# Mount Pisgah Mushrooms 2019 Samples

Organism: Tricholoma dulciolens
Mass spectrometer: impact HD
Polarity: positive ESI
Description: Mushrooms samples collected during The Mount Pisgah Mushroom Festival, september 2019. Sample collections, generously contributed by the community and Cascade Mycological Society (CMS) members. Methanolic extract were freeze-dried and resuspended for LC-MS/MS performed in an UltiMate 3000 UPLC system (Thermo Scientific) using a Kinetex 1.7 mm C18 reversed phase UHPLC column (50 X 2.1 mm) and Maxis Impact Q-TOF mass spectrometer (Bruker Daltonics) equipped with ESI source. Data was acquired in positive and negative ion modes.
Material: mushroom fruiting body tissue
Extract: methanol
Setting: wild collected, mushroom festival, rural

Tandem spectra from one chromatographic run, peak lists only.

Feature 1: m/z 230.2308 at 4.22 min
mz,intensity
131.9539,2
144.0594,2
148.0616,2
154.9778,3
168.0407,2
189.1056,2
212.2192,20
213.2228,3
230.2308,100

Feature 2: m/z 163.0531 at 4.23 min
mz,intensity
77.0077,9
95.0201,4
96.0225,5
103.0253,100
104.0288,13
105.0163,8
105.0408,3
115.9743,5
121.0377,3
131.0226,15

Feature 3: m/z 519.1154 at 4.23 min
mz,intensity
184.0531,8
229.1772,7
317.1509,8
402.1300,43
403.1366,38
404.1406,19
447.1273,100
448.1333,35
498.3629,10
516.2234,33
516.2914,13
517.2230,13
517.3112,13
519.1129,25

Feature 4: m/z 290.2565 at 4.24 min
mz,intensity
74.0278,1
88.0448,18
118.0593,5
122.0541,4
242.2319,100
243.2351,13
244.2399,1
272.2451,5
290.2561,42

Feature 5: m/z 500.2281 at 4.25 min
mz,intensity
121.0383,3
159.0957,2
187.0925,3
243.1580,8
261.1722,7
311.2247,2
419.2891,4
437.3024,8
455.3125,4
482.2190,4
497.2831,3
497.3218,3
498.2948,4
500.2268,100

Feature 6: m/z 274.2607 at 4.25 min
mz,intensity
88.0455,10
102.0617,3
106.0580,12
107.0572,2
117.0431,2
131.0239,2
144.0568,2
212.2174,4
213.0422,2
230.2300,7
256.2497,15
257.2527,5
272.2432,3
274.2596,100

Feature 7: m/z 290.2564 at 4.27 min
mz,intensity
74.0256,2
86.0299,2
88.0443,20
105.0414,2
118.0592,11
122.0538,5
138.9785,2
228.2162,3
239.0538,2
242.2321,100
243.2354,14
258.0973,2
272.2435,4
290.2555,43

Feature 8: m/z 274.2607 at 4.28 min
mz,intensity
70.0320,6
86.0286,7
88.0441,6
100.0494,6
102.0617,6
105.0420,7
106.0578,6
179.0838,8
235.1493,12
254.2312,59
255.2345,8
256.2486,24
272.2442,12
274.2589,100

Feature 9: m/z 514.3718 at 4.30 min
mz,intensity
144.0772,4
162.0900,4
236.1330,100
237.1365,11
238.1384,2
275.1050,1
478.3494,8
479.3517,3
496.3608,53
497.3623,18
498.3663,3
511.2606,2
511.3361,1
512.3303,1

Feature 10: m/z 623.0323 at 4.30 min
mz,intensity
331.9428,7
351.9502,7
353.9482,4
393.9628,17
413.9735,11
415.9660,11
455.9823,12
457.9808,4
475.9912,15
477.9853,30
540.0039,74
541.0089,10
558.0152,22
623.0319,100

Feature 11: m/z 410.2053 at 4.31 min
mz,intensity
137.0700,4
143.0636,5
144.0573,7
183.0964,7
236.1299,4
339.2090,8
350.1491,4
354.1451,6
355.1448,5
367.1492,6
380.1492,5
394.1744,11
408.2456,4
410.2044,100

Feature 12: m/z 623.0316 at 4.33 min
mz,intensity
291.9249,4
331.9431,8
351.9534,7
393.9621,15
413.9702,10
415.9670,8
455.9822,13
457.9811,4
475.9875,15
477.9839,27
540.0042,75
541.0070,9
558.0162,21
623.0326,100

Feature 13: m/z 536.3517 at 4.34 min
mz,intensity
184.0533,22
185.0588,4
431.2693,4
433.2870,22
434.2929,6
447.2666,18
448.2727,5
449.2831,100
450.2852,29
451.2869,4
459.2684,10
477.2779,6
534.3203,3
536.3524,17

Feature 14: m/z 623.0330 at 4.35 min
mz,intensity
289.9324,5
331.9435,9
351.9516,5
393.9639,19
413.9694,9
415.9666,15
455.9824,17
457.9798,6
475.9894,19
477.9845,36
540.0049,94
541.0076,11
558.0154,31
623.0320,100

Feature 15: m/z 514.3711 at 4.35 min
mz,intensity
144.0756,3
162.0878,2
184.0533,4
236.1328,100
237.1352,12
478.3518,7
494.3448,7
496.3603,54
497.3634,23
498.3702,3
511.2633,2
512.2689,2
512.3539,33
514.3644,3

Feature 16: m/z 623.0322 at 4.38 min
mz,intensity
289.9287,6
331.9449,10
351.9500,6
393.9640,15
413.9689,12
415.9669,12
455.9824,16
457.9829,7
475.9892,20
477.9852,30
540.0043,78
541.0071,10
558.0153,27
623.0322,100

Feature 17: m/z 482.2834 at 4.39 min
mz,intensity
131.0601,5
144.0567,22
145.0781,6
146.0718,20
174.0695,31
175.0876,4
188.0125,100
189.0142,9
213.0474,69
272.0767,35
317.2326,18
318.2339,6
479.2779,15
480.2783,7

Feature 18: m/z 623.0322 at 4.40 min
mz,intensity
289.9298,6
331.9442,11
351.9489,8
393.9631,19
413.9703,16
415.9653,13
455.9805,20
457.9796,7
475.9888,20
477.9837,34
540.0039,87
541.0048,8
558.0154,26
623.0319,100

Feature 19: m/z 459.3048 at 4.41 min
mz,intensity
133.0748,9
144.0568,37
158.0727,12
172.0539,100
173.0591,19
267.1582,8
285.1248,14
287.1413,14
299.1440,15
333.1964,8
342.1246,8
441.2998,11
442.2209,23
459.3020,8

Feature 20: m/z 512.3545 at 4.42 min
mz,intensity
125.0687,3
137.0343,2
144.0765,3
162.0897,3
184.0515,3
187.1266,2
236.1329,100
237.1367,12
277.2000,3
333.2304,2
494.3405,10
496.3549,9
509.3247,3
512.3544,70

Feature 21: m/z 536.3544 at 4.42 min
mz,intensity
104.0777,7
172.0542,7
184.0512,30
431.2701,23
432.2704,10
433.2861,8
447.2687,100
448.2706,34
449.2818,16
450.2928,5
451.2950,9
475.2613,15
533.3062,7
534.3426,14

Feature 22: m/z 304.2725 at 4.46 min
mz,intensity
109.0736,4
135.0931,5
143.0503,12
144.0566,67
145.0601,12
172.0548,100
173.0590,13
199.0483,4
256.2481,5
268.2474,6
271.1087,5
272.1118,4
284.1902,5
286.2573,4

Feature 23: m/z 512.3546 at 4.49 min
mz,intensity
144.0565,5
157.0766,5
165.0310,5
184.0514,6
236.1332,100
237.1385,9
333.2319,7
349.2214,7
360.2787,5
493.3227,5
494.3389,10
496.3581,15
510.3202,7
512.3519,46

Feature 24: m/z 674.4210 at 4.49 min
mz,intensity
184.0531,2
186.0516,4
201.0749,18
202.0830,3
230.0771,2
239.1064,2
245.0666,100
246.0721,17
247.0669,4
263.2268,2
437.1898,2
671.3304,3
672.3224,2
672.4014,2

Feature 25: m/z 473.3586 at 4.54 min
mz,intensity
119.0588,17
121.0745,17
133.0764,13
159.0941,15
161.1100,12
173.1105,15
187.1266,16
214.1550,11
229.1781,100
230.1822,29
241.1792,17
247.1905,30
255.1945,12
409.3383,13

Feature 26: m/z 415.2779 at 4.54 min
mz,intensity
91.0237,7
95.0547,5
107.0573,14
109.0726,6
119.0588,100
120.0623,9
121.0755,6
133.0749,7
135.0559,17
147.0933,7
214.1543,10
215.1592,6
229.1788,32
230.1820,5

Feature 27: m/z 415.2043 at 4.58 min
mz,intensity
91.0264,8
119.0591,67
120.0617,11
135.0556,12
135.0906,10
147.0925,7
168.0591,8
229.1784,9
284.1180,35
285.1253,9
286.1228,7
299.1429,100
300.1462,24
353.1558,11

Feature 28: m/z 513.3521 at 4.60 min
mz,intensity
104.0772,2
109.0724,1
140.0424,2
184.0536,9
199.0394,2
229.1775,3
236.1323,6
317.2314,2
454.3260,4
455.3229,2
496.3528,2
511.2660,6
511.3469,23
513.3527,100

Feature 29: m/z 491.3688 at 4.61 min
mz,intensity
109.0738,9
119.0611,9
159.0935,8
173.1122,8
187.1270,10
214.1522,14
229.1786,100
230.1843,20
241.1781,13
247.1904,32
248.1928,13
259.1940,8
409.3393,16
427.3521,11

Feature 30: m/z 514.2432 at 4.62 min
mz,intensity
95.0556,1
104.0782,3
119.0576,1
184.0528,11
236.1334,11
237.1360,3
317.2411,2
349.2244,2
482.2922,1
496.3575,4
511.2620,3
511.3364,6
512.3416,5
514.2429,100

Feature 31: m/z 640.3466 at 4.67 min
mz,intensity
122.0334,2
144.0573,3
188.0722,6
220.0194,17
250.0306,3
263.2215,3
268.0439,4
286.0551,3
286.9773,4
337.2644,100
338.2668,31
339.2684,4
461.1933,3
556.3059,3

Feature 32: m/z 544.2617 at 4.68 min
mz,intensity
81.0371,4
109.9938,5
120.9387,23
123.0912,5
194.9826,4
207.9799,100
208.9839,7
241.0126,5
337.2633,61
338.2677,13
457.2308,6
473.1878,4
485.3173,13
544.2549,25

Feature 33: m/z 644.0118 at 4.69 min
mz,intensity
109.0721,13
190.0520,10
286.9784,17
292.0102,9
310.0178,13
337.2641,100
338.2662,54
339.2679,16
461.1985,10
473.1927,10
641.2784,10
641.4547,16
642.4850,10
644.0141,16

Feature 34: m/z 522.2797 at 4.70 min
mz,intensity
81.0384,6
83.0546,4
95.0545,9
109.0728,8
123.0902,5
133.0774,7
135.0889,4
172.9972,6
184.0530,9
337.2629,100
338.2672,29
339.2699,4
389.2549,6
479.2723,16

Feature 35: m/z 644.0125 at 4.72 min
mz,intensity
122.0329,14
140.0470,16
152.0475,30
170.0601,13
188.0713,45
189.0761,13
206.0848,14
337.2643,100
338.2669,92
339.2682,18
557.3040,44
558.3109,17
605.3331,13
641.2948,13

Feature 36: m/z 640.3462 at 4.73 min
mz,intensity
95.0563,4
122.0328,12
140.0447,7
152.0474,16
188.0717,37
206.0842,14
220.0193,11
294.0609,8
337.2639,100
338.2682,27
538.2907,16
539.2946,8
556.3021,33
557.3062,12

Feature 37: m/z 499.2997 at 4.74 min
mz,intensity
229.1782,6
236.1318,2
241.1758,1
317.2339,4
318.2380,2
331.2139,1
333.2337,2
337.2582,2
349.2253,13
350.2310,4
437.2997,3
483.3061,2
497.2820,12
499.2996,100

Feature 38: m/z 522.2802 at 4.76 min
mz,intensity
81.0389,4
88.0087,11
95.0552,6
98.9544,12
106.0216,7
109.0724,4
121.0747,4
154.9873,15
172.9998,18
245.2112,5
263.2229,10
337.2637,100
338.2674,26
350.2605,15

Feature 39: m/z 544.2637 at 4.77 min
mz,intensity
120.9378,16
194.9842,12
207.9797,32
223.0548,16
229.1792,15
241.0648,34
242.0678,13
337.2627,73
338.2682,14
439.2196,24
457.2285,100
458.2321,17
541.3391,13
544.2644,28

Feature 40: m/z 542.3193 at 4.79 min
mz,intensity
86.0652,8
95.0559,4
104.0781,4
109.0732,3
146.9578,100
164.9702,3
240.0834,5
337.2633,73
338.2669,16
339.2707,3
359.2469,8
483.2439,66
484.2474,18
542.3185,27

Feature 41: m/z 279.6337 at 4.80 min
mz,intensity
86.0651,17
104.0783,20
112.9626,15
124.9734,46
130.9753,9
136.9062,8
162.9249,11
166.0402,12
180.9368,11
181.0049,25
184.0530,100
198.9488,7
240.0835,54
241.0863,8

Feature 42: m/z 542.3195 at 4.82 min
mz,intensity
81.0389,3
86.0655,8
109.0714,5
146.9579,100
184.0524,7
263.2227,4
337.2011,3
337.2642,77
338.2673,16
359.2502,7
483.2434,67
484.2466,14
485.2515,3
542.3172,20

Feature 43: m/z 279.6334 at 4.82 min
mz,intensity
86.0651,18
95.0558,18
104.0782,19
112.9633,36
124.9731,63
136.9082,22
154.9177,30
162.9219,19
166.0392,17
172.9309,20
180.9351,19
184.0521,100
192.9380,22
240.0827,88

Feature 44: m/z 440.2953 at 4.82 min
mz,intensity
93.9985,4
112.0124,13
121.9968,35
140.0097,100
141.0136,14
144.0564,3
167.0445,3
264.1342,2
279.1928,3
284.1663,2
285.1697,2
285.2085,2
295.1501,2
295.1783,4

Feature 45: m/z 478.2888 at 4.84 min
mz,intensity
81.0378,6
95.0558,7
98.9552,4
109.0728,5
121.0743,4
123.0896,4
135.0915,4
154.9879,5
216.0456,3
263.2230,3
306.2673,22
307.2726,6
337.2633,100
338.2669,28

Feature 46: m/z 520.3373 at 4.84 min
mz,intensity
86.0654,2
104.0783,16
124.9735,5
184.0529,100
185.0558,7
258.0952,2
337.2635,4
502.3255,4
503.3296,2
520.3362,20

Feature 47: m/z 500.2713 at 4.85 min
mz,intensity
120.9391,14
194.9844,12
317.2350,19
333.2288,50
334.2346,15
337.2639,34
349.2280,11
377.2615,10
439.2113,19
457.2289,100
458.2297,28
473.1891,9
497.2855,27
498.2906,14

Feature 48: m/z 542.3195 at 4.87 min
mz,intensity
86.0649,6
104.0781,32
105.0813,2
146.9577,18
184.0525,1
337.2646,12
338.2659,3
439.2169,3
473.1948,1
483.2434,100
484.2472,26
485.2497,4
502.3300,2
542.3201,15

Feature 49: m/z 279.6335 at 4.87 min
mz,intensity
86.0647,11
104.0783,47
112.9631,47
124.9723,12
130.9767,19
136.9067,13
139.0076,11
148.9887,11
162.9252,23
180.9371,12
184.0529,100
192.9384,12
210.9492,13
240.0854,19

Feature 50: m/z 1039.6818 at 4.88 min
mz,intensity
104.0782,35
184.0525,19
337.2627,3
483.2431,11
484.2527,4
502.3271,5
503.3308,3
520.3387,100
521.3412,43
522.3385,7
542.3198,29
543.3215,9
622.6071,4
1039.6866,13

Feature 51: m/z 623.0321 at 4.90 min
mz,intensity
289.9292,5
331.9426,10
351.9519,7
373.9529,4
393.9623,18
413.9716,11
415.9665,12
455.9820,16
475.9902,18
477.9846,31
540.0051,82
541.0050,8
558.0154,28
623.0307,100

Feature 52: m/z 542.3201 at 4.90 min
mz,intensity
104.0790,19
105.0421,6
111.0515,7
146.9568,29
184.0553,8
205.9997,10
269.0627,8
337.2633,26
483.2457,100
484.2494,23
491.2594,7
509.2718,8
540.3303,6
542.3247,21

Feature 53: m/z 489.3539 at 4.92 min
mz,intensity
119.0596,9
121.0743,12
159.0945,8
173.1107,13
187.1300,9
215.1589,9
227.1607,8
229.1780,100
230.1816,24
241.1800,8
247.1904,39
248.1937,11
353.2752,19
399.2816,9

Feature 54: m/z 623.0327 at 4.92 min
mz,intensity
331.9425,10
351.9536,6
393.9647,22
413.9699,12
415.9662,13
455.9841,13
457.9789,6
475.9885,17
477.9858,30
478.9794,5
540.0049,84
541.0073,10
558.0161,30
623.0322,100

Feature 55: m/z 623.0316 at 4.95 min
mz,intensity
331.9439,7
351.9529,5
353.9480,4
393.9637,18
413.9678,11
415.9666,12
455.9854,13
457.9805,6
475.9897,14
477.9847,29
540.0032,86
541.0046,11
558.0152,25
623.0316,100

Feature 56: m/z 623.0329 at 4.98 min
mz,intensity
331.9458,8
351.9500,5
373.9559,4
393.9604,12
413.9682,7
415.9661,12
455.9832,13
457.9814,5
475.9896,16
477.9854,28
540.0032,78
541.0087,9
558.0132,23
623.0331,100

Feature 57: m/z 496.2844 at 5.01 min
mz,intensity
104.0775,6
162.0886,5
184.0529,31
236.1325,100
237.1377,7
263.2202,4
317.2336,8
333.2278,4
337.2629,27
338.2690,5
392.2660,4
452.2913,17
480.3616,14
496.2810,10

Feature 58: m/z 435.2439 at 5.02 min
mz,intensity
67.0202,5
81.0375,8
83.0539,6
95.0556,20
98.9541,24
109.0730,14
121.0743,6
123.0905,8
133.0758,10
154.9872,17
172.9993,9
263.2231,13
337.2637,100
338.2675,27

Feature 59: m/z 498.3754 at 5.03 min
mz,intensity
144.0776,4
162.0902,3
236.1331,100
237.1364,12
238.1384,1
480.3645,11
481.3676,4
498.3754,48

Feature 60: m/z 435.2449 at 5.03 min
mz,intensity
81.0375,7
95.0549,15
98.9544,28
109.0735,7
119.0593,6
121.0736,6
123.0905,9
147.0925,7
154.9872,23
172.9998,11
245.2110,8
263.2235,10
337.2643,100
338.2675,21
